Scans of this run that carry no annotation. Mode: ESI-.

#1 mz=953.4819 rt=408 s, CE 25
strong (>30%): 216.1645 112.9852 279.2317 839.6842 395.7397 363.1901 228.8956

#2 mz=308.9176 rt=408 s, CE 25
strong (>30%): 104.9533 178.9492 174.9557
medium (5-30%): 172.9405 178.9777 112.9851 217.9580 146.9599 227.9060

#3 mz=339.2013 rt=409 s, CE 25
strong (>30%): 339.2010
medium (5-30%): 214.1021 202.9652 203.9366 270.8871 284.0370 152.9565

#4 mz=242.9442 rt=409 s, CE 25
strong (>30%): 174.9559
medium (5-30%): 146.9608
weak (<5%): 148.9563 189.0083

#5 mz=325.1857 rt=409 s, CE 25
strong (>30%): 325.1853 189.0082
medium (5-30%): 146.9605 174.9553 126.9049 279.8573 215.2722
weak (<5%): 188.9496 215.2497 145.9409 301.9462

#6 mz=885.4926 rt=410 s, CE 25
strong (>30%): 279.2331 817.5026 327.2345
medium (5-30%): 283.2440 341.7054 115.9043 272.2366 263.9989

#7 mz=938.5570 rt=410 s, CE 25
strong (>30%): 938.5546
medium (5-30%): 301.9489 112.9849 503.6900 522.3306

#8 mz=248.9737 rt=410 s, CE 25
strong (>30%): 112.9849 248.9740
medium (5-30%): 180.9123
weak (<5%): 180.9237 180.9732 214.1500

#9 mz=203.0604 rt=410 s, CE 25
strong (>30%): 161.0129
medium (5-30%): 203.0603 118.9655 156.9992 114.9382
weak (<5%): 158.9971 201.0447 129.0039 115.9199 156.9536 161.8922 99.9246 126.0610 159.8933

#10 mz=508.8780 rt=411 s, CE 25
strong (>30%): 304.9152 174.9560
medium (5-30%): 214.8583
weak (<5%): 301.9041 112.9859 214.8376 195.7699 262.9425 246.1706 304.0536

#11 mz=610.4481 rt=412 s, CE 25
strong (>30%): 550.4247
medium (5-30%): 338.8812 374.2448 270.8944 347.8620 365.4114 413.9952

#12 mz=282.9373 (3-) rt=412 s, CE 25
strong (>30%): 146.9608
medium (5-30%): 214.9497 214.4111 146.9831 152.9786 75.0821 84.1408 75.2315 76.9131

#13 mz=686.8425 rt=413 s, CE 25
strong (>30%): 278.9154 346.9036 414.8918 253.2179 225.1857 216.1360 125.1268
medium (5-30%): 648.8549 532.1826 361.8947 407.6582 335.7033

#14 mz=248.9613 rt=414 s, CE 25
strong (>30%): 112.9850
medium (5-30%): 180.9122
weak (<5%): 180.9237 180.9724

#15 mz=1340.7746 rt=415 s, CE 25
strong (>30%): 290.0889 1340.7698 87.0077
medium (5-30%): 214.1399 522.4889 214.1601 83.0127 672.8100 260.1859 101.0232 795.8555 308.7642 289.2483 213.7547 305.1275 143.0344

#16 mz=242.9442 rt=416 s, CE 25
strong (>30%): 174.9559
medium (5-30%): 146.9608
weak (<5%): 148.9561

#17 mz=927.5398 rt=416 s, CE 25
strong (>30%): 152.9955 435.2548
medium (5-30%): 927.5475 112.9850 462.0753 476.7637 102.9563 619.6760

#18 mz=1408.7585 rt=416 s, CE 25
strong (>30%): 213.9662 290.0896 301.9427 1365.7716 651.9697
medium (5-30%): 87.0077 1037.4324

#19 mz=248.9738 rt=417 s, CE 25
strong (>30%): 112.9849 248.9740
medium (5-30%): 180.9125
weak (<5%): 180.9241 180.9730

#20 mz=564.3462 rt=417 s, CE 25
strong (>30%): 564.3470
medium (5-30%): 214.9055 174.9556
weak (<5%): 232.0354 207.8122 419.0314 90.0043 137.1376 97.0321 502.5388

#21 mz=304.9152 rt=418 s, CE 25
strong (>30%): 174.9560
medium (5-30%): 146.9608
weak (<5%): 304.9153 276.9214

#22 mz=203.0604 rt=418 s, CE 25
strong (>30%): 161.0130
medium (5-30%): 203.0607 118.9657 114.9381 156.9996
weak (<5%): 158.9976 160.8928 184.9510 156.9547 201.0440 159.9467 190.0040 115.9198

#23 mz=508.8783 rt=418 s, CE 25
strong (>30%): 304.9157 174.9561
medium (5-30%): 215.0266 215.0479 301.9431
weak (<5%): 114.1102

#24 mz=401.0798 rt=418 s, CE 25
strong (>30%): 112.9849 331.1105 357.0905 214.0995
medium (5-30%): 180.9734 313.1001 196.8853 264.9388 333.0022 307.0214 248.9047 249.9846 170.0967

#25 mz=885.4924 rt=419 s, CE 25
strong (>30%): 279.2334 817.5051 278.8144 351.0839 203.9730 98.8665 88.0205

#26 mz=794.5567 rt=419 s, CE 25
strong (>30%): 255.2336 282.2523 734.5392 790.6254 101.9887
medium (5-30%): 248.9608 128.1481

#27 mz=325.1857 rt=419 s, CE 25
strong (>30%): 325.1847 189.0079
medium (5-30%): 213.7977 174.9569 146.9613
weak (<5%): 256.8634 256.9172 213.8181

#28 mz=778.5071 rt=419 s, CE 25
strong (>30%): 327.2327 339.6030 379.5362 161.4871 175.4591 193.3391 81.9072 128.8677

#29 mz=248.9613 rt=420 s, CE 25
strong (>30%): 112.9850
medium (5-30%): 180.9124
weak (<5%): 180.9239 180.9733

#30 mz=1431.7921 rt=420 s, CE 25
strong (>30%): 213.6517 139.4348
medium (5-30%): 1267.1195 474.2134 138.9788 159.7301 85.2135 78.5852 75.2484 159.7155

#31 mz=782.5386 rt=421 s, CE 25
strong (>30%): 303.2341 301.9036 782.5392 299.2603

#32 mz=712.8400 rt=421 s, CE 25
strong (>30%): 304.9163
medium (5-30%): 372.9052 293.2169 112.9854 323.8814 553.4085 250.1480

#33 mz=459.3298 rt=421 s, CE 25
strong (>30%): 459.3291
medium (5-30%): 174.9571 217.6821
weak (<5%): 254.9208 83.3177 96.6423 80.5392

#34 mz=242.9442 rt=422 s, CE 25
strong (>30%): 174.9559
medium (5-30%): 146.9608
weak (<5%): 148.9563

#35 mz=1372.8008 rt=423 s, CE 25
strong (>30%): 290.0894 1372.8108 87.0078 1162.9043 410.2931 641.2746 405.0706
medium (5-30%): 186.7753 536.9600 252.1438 142.1624

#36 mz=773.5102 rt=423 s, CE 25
strong (>30%): 112.9849
medium (5-30%): 645.5048 442.2942 204.1763

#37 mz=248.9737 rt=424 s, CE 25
strong (>30%): 112.9849 248.9740
medium (5-30%): 180.9125
weak (<5%): 180.9240 180.9738 154.9738

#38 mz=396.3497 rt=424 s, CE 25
strong (>30%): 396.3496
medium (5-30%): 191.9462 174.9561
weak (<5%): 352.3581 146.9233 192.9281 259.9350 95.9072 179.8119 146.9363 83.1057

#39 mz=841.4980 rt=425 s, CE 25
strong (>30%): 112.9850
medium (5-30%): 214.1422 214.1630 669.1827 180.9722 823.8494 642.2496 293.3498 106.0169

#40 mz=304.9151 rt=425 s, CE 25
strong (>30%): 174.9559
medium (5-30%): 146.9608
weak (<5%): 304.9145 276.9204

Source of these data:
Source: Homo sapiens
Acquired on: ABI Sciex 6600 TripleTOF
Preparation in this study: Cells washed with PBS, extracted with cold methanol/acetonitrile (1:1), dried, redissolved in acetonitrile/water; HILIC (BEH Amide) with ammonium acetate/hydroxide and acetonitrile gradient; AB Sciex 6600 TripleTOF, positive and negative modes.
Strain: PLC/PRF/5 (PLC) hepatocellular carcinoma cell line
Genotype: wild type
Material: Cultured cells
Run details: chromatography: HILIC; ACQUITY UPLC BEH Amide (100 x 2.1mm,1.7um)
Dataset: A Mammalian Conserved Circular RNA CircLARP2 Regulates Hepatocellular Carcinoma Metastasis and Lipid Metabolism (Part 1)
